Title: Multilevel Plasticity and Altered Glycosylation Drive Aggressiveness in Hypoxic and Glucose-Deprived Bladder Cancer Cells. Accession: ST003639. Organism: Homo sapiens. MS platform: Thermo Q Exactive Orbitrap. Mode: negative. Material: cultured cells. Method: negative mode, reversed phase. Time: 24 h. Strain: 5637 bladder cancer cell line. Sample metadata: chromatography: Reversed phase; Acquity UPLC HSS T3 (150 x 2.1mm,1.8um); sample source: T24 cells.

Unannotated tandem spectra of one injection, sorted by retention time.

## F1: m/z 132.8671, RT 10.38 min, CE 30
68.995(9688); 112.985(3254); 115.920(2223); 132.867(10000)

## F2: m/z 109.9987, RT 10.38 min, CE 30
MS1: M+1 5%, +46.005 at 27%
56.000(370); 64.804(391); 65.465(375); 66.009(993); 72.447(354); 92.629(567); 109.999(10000)

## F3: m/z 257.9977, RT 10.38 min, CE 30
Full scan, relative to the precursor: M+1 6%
58.984(2217); 60.478(2251); 75.355(2179); 92.629(3252); 94.426(2212); 102.714(2179); 125.469(2275); 165.083(4934); 237.992(10000); 244.472(2314)

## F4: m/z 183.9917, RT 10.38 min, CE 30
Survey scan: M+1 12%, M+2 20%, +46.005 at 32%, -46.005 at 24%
68.995(8613); 69.998(2168); 79.882(453); 90.009(3594); 112.985(10000); 113.988(7461); 114.990(743); 116.928(531); 165.087(843); 176.934(545)

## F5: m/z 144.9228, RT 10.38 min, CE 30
62.988(554); 77.962(330); 80.995(10000); 99.080(424); 115.920(9546); 118.016(688)

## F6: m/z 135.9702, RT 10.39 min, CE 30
65.013(3601); 65.997(874); 66.008(1806); 80.964(2136); 89.035(687); 93.020(1903); 99.925(4074); 100.925(1127); 109.051(1867); 135.970(10000)

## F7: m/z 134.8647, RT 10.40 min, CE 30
99.925(5130); 134.865(10000)

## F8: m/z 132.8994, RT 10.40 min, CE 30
68.995(10000); 71.013(322); 112.985(3569); 115.003(328); 115.920(1965); 132.900(6221)

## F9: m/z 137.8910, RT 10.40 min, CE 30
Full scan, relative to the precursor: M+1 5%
77.965(597); 96.959(3511); 108.021(1879); 137.891(10000)

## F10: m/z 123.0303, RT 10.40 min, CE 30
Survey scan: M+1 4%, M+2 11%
66.170(956); 69.949(815); 71.991(892); 80.552(832); 92.629(5459); 96.019(10000)

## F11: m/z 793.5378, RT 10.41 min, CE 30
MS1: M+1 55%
61.987(10000); 119.922(450); 165.088(573); 190.979(504); 253.220(703)

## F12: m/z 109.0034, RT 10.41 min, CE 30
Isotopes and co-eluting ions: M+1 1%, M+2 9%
66.008(3711); 81.992(10000); 105.090(3452)

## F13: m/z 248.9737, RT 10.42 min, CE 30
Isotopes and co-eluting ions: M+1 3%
75.069(786); 79.042(665); 105.006(817); 108.068(815); 165.089(1617); 178.128(856); 178.958(756); 195.064(836); 248.974(10000)

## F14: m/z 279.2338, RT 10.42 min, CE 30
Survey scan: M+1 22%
94.975(191); 165.091(362); 176.067(161); 279.234(10000)

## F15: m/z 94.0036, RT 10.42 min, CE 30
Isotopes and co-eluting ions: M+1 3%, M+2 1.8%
60.193(5093); 60.796(6357); 68.224(6372); 69.496(6660); 79.956(6440); 87.580(8994); 94.004(10000)

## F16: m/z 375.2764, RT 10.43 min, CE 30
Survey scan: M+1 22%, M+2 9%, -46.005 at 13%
165.094(9985); 165.138(8081); 198.866(6738); 279.234(10000)

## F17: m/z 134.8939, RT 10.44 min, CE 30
99.925(400); 130.081(52); 134.894(10000)

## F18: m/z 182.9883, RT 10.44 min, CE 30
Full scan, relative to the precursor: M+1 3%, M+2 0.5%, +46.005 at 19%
68.995(5557); 112.985(10000)

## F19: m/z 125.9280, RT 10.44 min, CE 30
59.645(190); 103.351(206); 111.005(233); 125.928(10000)

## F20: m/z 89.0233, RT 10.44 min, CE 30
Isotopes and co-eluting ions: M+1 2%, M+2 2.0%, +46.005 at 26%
57.498(407); 63.863(402); 82.130(417); 89.023(10000)

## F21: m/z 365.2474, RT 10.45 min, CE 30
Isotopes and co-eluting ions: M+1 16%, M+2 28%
54.989(4976); 86.940(5132); 102.094(7847); 149.056(5659); 165.036(8994); 165.094(10000); 337.771(6772); 341.374(6885)

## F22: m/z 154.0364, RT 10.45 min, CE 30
85.003(8145); 87.999(5859); 102.029(665); 127.026(10000)

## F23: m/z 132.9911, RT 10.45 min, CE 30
68.995(10000); 71.013(313); 90.009(407); 106.040(447); 112.985(2784); 115.920(3488)

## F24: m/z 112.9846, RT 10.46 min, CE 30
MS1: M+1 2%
68.995(10000); 112.984(302)

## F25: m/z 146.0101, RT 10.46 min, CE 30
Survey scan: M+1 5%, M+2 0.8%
61.987(10000); 146.010(905)

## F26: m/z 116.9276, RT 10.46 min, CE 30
59.012(84); 66.009(1318); 73.028(88); 90.009(409); 99.925(2585); 100.925(264); 116.928(10000)

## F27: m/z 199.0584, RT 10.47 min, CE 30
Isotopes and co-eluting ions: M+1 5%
61.987(10000)

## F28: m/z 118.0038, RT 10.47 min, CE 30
66.009(10000); 100.925(720); 118.004(2072)

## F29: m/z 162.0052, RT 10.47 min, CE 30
61.987(782); 66.009(1344); 115.920(10000); 116.920(763); 118.015(2113); 118.992(463)

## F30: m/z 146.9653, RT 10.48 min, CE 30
61.987(10000)

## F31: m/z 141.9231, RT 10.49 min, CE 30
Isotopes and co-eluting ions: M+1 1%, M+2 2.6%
99.925(10000); 100.925(565); 109.933(1077); 141.923(386)

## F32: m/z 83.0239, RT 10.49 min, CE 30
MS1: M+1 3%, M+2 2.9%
57.855(199); 63.745(177); 66.958(991); 72.589(184); 79.791(201); 83.024(10000)

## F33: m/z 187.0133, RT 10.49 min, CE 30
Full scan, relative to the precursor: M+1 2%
61.020(6172); 61.987(7354); 66.009(7778); 90.858(7886); 165.094(10000)

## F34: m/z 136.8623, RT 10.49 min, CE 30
66.008(2852); 80.964(997); 90.071(780); 99.925(4082); 136.863(10000)

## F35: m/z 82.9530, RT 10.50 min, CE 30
66.958(723); 66.961(126); 77.914(120); 82.953(10000)

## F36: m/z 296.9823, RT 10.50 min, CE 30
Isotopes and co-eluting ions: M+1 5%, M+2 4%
56.900(403); 62.975(467); 68.995(6577); 112.985(10000); 134.167(555); 165.035(665); 165.087(961); 264.267(612)

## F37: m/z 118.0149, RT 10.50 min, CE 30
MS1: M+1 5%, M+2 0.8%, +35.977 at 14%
66.009(10000); 100.925(916); 118.015(6880)

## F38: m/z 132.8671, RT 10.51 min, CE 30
68.995(7065); 112.985(2815); 115.003(271); 115.920(1862); 132.867(10000)

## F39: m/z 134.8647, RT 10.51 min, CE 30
99.925(3264); 134.865(10000)

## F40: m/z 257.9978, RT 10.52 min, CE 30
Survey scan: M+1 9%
58.956(1495); 165.096(3662); 214.946(1990); 237.992(10000)

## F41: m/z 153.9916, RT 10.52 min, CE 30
66.008(738); 85.003(7944); 87.999(8203); 103.049(671); 127.025(10000); 153.992(9248)

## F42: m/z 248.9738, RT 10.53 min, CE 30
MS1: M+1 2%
66.842(501); 74.834(551); 82.424(556); 119.757(625); 128.705(618); 139.341(660); 165.095(1421); 165.143(773); 204.599(644); 248.974(10000)

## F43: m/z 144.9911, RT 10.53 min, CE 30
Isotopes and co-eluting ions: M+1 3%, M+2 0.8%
62.987(505); 66.008(341); 80.995(10000); 111.852(349); 115.920(7710); 118.015(477); 144.991(468)

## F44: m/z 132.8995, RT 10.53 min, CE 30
68.995(10000); 112.985(2735); 115.003(429); 115.920(2738); 132.900(7808)

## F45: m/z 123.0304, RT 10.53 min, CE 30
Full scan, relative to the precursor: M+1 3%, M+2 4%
54.834(835); 61.157(850); 62.239(841); 65.997(1000); 78.426(892); 86.570(894); 90.733(915); 96.020(10000)

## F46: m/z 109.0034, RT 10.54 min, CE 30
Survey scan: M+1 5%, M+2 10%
57.009(1765); 57.982(1731); 81.992(10000); 109.003(5625)

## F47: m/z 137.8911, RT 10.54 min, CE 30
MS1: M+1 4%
77.964(684); 96.959(4973); 108.021(1099); 137.891(10000)

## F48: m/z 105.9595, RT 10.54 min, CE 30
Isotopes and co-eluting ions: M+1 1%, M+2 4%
53.028(242); 65.013(822); 105.960(10000)

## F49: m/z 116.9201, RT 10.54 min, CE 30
66.009(5114); 73.028(459); 90.009(1389); 99.925(10000); 100.925(780)

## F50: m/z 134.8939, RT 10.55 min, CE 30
99.925(363); 134.894(10000)

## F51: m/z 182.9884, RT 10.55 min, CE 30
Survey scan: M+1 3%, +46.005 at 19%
68.995(6436); 112.985(10000)

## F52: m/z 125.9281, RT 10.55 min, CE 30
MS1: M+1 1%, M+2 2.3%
89.895(163); 125.928(10000)

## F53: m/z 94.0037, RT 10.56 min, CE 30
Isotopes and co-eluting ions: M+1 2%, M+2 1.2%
55.897(1997); 66.008(3550); 67.001(2751); 84.931(2228); 94.004(10000)

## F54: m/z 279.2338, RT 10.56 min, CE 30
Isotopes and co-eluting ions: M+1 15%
88.922(411); 88.927(386); 165.066(568); 165.091(972); 279.234(10000)

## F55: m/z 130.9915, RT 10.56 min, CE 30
61.987(10000)

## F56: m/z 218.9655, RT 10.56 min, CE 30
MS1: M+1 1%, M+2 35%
69.069(2258); 109.901(2463); 112.985(10000); 158.860(2659); 165.063(2979); 165.093(5483)

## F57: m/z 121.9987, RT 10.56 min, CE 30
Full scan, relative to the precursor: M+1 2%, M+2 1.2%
51.057(1198); 61.987(2455); 79.956(1682); 96.019(10000); 97.063(1600); 101.074(1554)

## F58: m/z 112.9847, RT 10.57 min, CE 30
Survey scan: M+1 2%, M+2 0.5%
68.995(10000); 112.985(328)

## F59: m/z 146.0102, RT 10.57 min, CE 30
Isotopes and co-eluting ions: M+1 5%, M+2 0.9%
61.987(10000); 146.010(856)

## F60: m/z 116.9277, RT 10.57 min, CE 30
66.009(1987); 73.028(97); 90.009(570); 99.925(2281); 100.925(275); 116.928(10000)

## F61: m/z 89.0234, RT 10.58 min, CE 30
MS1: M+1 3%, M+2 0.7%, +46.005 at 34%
53.226(525); 61.320(514); 66.235(588); 89.023(10000)

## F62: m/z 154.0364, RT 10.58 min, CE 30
85.003(6665); 87.999(8188); 106.916(562); 109.098(567); 124.016(646); 127.025(10000); 154.037(956)

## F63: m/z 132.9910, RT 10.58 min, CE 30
68.995(10000); 71.013(349); 90.009(463); 106.004(369); 106.040(306); 112.985(2621); 115.003(487); 115.920(3517)

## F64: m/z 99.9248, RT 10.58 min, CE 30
59.817(133); 61.039(145); 72.144(158); 99.925(10000)

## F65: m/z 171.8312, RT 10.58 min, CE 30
134.865(10000); 136.862(8838); 165.088(1456); 165.143(1172); 165.211(1015); 171.832(1703)

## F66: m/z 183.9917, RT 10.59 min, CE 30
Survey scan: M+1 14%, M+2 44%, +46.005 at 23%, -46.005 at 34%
68.995(7759); 69.998(1869); 90.009(10000); 101.966(901); 112.985(9536); 113.988(7886); 157.026(1884); 165.095(1278); 165.143(1359)

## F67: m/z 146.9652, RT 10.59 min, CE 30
61.987(10000)

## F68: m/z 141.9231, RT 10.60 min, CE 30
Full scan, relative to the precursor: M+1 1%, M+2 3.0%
99.925(10000); 100.925(579); 109.933(1124); 141.923(406)

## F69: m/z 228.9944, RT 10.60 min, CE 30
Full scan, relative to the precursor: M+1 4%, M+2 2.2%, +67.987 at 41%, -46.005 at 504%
68.995(1921); 112.962(966); 112.985(10000); 113.154(1054); 116.136(811); 165.046(1008); 165.091(1782)

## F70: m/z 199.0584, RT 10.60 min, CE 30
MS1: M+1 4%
61.987(10000)

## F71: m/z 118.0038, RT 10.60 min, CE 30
66.009(10000); 100.925(600); 118.004(1709)

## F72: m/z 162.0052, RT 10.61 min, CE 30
61.987(1069); 66.009(1737); 115.920(10000); 116.920(798); 118.015(2362); 118.992(523)

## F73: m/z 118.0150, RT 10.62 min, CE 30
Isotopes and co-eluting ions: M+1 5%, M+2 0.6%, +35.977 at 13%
66.009(10000); 100.925(315); 118.015(6973)

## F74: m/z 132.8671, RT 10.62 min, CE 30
65.997(166); 68.995(3911); 71.013(175); 90.009(163); 106.004(154); 106.040(197); 112.985(1379); 115.003(180); 115.920(1924); 132.867(10000)

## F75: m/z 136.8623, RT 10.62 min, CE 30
65.013(734); 65.997(443); 66.008(2476); 79.956(653); 80.964(709); 93.019(657); 93.033(649); 99.925(2815); 136.862(10000)

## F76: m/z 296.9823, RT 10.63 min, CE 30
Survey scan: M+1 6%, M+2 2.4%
50.947(509); 68.995(4980); 107.016(654); 112.985(10000); 124.065(585); 165.087(872)

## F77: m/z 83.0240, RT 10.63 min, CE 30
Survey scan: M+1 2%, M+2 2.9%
61.058(201); 65.074(179); 66.958(1714); 72.016(225); 83.024(10000)

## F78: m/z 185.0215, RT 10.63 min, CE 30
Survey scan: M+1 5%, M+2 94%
66.009(537); 78.003(462); 90.009(10000); 103.030(387); 103.967(381); 114.990(591); 158.047(578); 165.097(640); 165.144(409); 185.022(907)

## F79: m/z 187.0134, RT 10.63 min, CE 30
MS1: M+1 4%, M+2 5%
62.024(3564); 66.009(10000); 114.080(4810); 165.091(8306)

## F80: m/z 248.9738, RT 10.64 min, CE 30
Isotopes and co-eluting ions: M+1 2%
66.050(503); 72.964(515); 146.090(517); 148.005(572); 165.089(664); 166.035(637); 248.974(10000)

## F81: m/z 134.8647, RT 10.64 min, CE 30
99.925(2438); 134.865(10000)

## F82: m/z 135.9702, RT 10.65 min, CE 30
65.013(1972); 65.997(579); 66.008(2630); 80.964(2424); 87.999(524); 93.019(1961); 99.925(1697); 113.945(457); 135.970(10000)

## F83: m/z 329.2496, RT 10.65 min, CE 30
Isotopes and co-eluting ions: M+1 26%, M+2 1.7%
79.909(1556); 119.859(1818); 127.962(1566); 144.991(10000); 165.049(1509); 165.099(2290); 202.761(1681); 262.778(1859); 329.252(2368)

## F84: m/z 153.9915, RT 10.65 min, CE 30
85.003(4519); 87.999(10000); 95.952(427); 103.994(531); 127.025(6445); 153.992(7935)

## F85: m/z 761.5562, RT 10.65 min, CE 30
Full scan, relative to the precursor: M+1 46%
61.987(10000); 165.100(383); 660.390(342)

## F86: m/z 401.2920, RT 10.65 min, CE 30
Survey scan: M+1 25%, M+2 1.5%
148.053(6353); 165.093(10000); 273.227(5264); 323.185(5908)

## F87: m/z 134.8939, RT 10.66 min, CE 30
99.925(354); 134.894(10000)

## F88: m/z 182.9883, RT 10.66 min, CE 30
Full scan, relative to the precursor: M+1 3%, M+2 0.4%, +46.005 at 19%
68.995(6177); 112.985(10000)

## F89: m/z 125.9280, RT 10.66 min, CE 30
117.029(124); 124.000(111); 125.928(10000)

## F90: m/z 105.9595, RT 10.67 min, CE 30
50.961(134); 57.996(147); 65.013(368); 105.960(10000)

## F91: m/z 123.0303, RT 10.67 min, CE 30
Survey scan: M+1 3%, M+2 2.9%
54.043(456); 59.944(501); 64.005(565); 79.956(848); 96.019(10000); 99.054(578); 101.950(566)

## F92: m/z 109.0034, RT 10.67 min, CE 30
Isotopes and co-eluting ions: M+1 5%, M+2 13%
66.009(3882); 67.086(3706); 67.090(3638); 81.992(7529); 83.905(3630); 109.004(10000)

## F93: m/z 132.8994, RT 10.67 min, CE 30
68.995(9693); 71.012(493); 90.009(583); 106.004(361); 106.040(337); 112.985(2849); 115.003(398); 115.920(4747); 132.900(10000)

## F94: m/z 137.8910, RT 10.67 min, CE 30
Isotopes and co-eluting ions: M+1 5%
54.917(440); 77.964(873); 96.959(6958); 108.020(616); 137.891(10000)

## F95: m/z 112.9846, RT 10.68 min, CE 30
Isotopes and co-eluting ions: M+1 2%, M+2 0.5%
68.995(10000); 112.985(317)

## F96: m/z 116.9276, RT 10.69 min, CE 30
66.009(2234); 90.009(421); 99.925(2534); 100.925(258); 116.928(10000)

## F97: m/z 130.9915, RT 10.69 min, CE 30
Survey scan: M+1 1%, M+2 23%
61.987(10000)

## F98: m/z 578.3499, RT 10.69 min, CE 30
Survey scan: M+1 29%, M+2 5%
61.987(10000); 165.095(827); 207.769(392); 296.100(379); 395.043(403)

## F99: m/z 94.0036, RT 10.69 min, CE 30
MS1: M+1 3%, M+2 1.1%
61.031(1091); 65.997(1523); 66.009(1636); 79.956(1555); 94.004(10000)

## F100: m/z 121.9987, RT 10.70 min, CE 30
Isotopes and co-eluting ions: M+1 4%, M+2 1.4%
61.987(3442); 66.096(1853); 79.956(2002); 96.019(10000)

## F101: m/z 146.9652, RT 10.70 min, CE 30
61.987(10000)

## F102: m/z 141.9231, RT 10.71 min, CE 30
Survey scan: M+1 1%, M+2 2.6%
99.925(10000); 100.925(579); 109.933(1039); 141.923(576)

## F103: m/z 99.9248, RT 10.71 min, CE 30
50.749(123); 72.883(134); 93.253(142); 99.925(10000)

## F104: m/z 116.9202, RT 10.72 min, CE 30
66.009(5056); 90.009(1390); 99.925(10000); 100.925(927)

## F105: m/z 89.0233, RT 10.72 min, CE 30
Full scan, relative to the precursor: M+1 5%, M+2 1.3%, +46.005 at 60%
69.984(653); 83.193(660); 89.023(10000)

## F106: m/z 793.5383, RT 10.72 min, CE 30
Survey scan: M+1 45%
61.987(10000); 165.088(760); 165.101(1139); 190.115(654); 437.951(701); 660.397(1145)

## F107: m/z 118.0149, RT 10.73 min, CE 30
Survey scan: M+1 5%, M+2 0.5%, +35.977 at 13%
66.009(10000); 100.925(504); 118.015(6782)

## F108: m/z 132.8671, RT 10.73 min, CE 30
65.997(297); 68.994(3723); 71.012(136); 90.008(171); 112.984(1058); 115.003(190); 115.920(2012); 122.152(118); 132.867(10000)

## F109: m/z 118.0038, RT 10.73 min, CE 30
66.009(10000); 100.925(501); 118.004(1776)

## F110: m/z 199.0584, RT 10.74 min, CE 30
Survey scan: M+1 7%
61.987(10000)

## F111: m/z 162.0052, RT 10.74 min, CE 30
61.987(673); 66.009(1373); 115.920(10000); 116.920(725); 118.015(2184); 118.992(449)

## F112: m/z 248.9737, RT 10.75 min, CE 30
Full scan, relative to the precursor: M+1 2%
80.007(395); 152.871(434); 163.952(436); 165.024(438); 165.047(447); 165.070(421); 165.082(365); 165.121(430); 248.974(10000)

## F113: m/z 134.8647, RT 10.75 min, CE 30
99.925(5073); 134.865(10000)

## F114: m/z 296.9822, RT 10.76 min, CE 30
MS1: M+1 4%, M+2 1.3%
64.950(308); 68.995(5703); 112.985(10000); 147.944(334); 165.074(464)

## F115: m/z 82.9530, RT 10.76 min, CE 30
66.958(573); 82.953(10000)

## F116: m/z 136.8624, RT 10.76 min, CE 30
65.013(1977); 65.997(662); 66.008(2683); 80.964(852); 93.019(1977); 99.925(2996); 136.863(10000)

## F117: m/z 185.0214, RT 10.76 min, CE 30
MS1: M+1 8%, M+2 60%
66.008(495); 90.009(10000); 158.047(466); 165.076(696); 185.022(1954)

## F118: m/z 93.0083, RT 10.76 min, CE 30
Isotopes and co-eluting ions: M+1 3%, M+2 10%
65.013(4058); 65.997(10000); 66.008(1516); 93.008(7964)
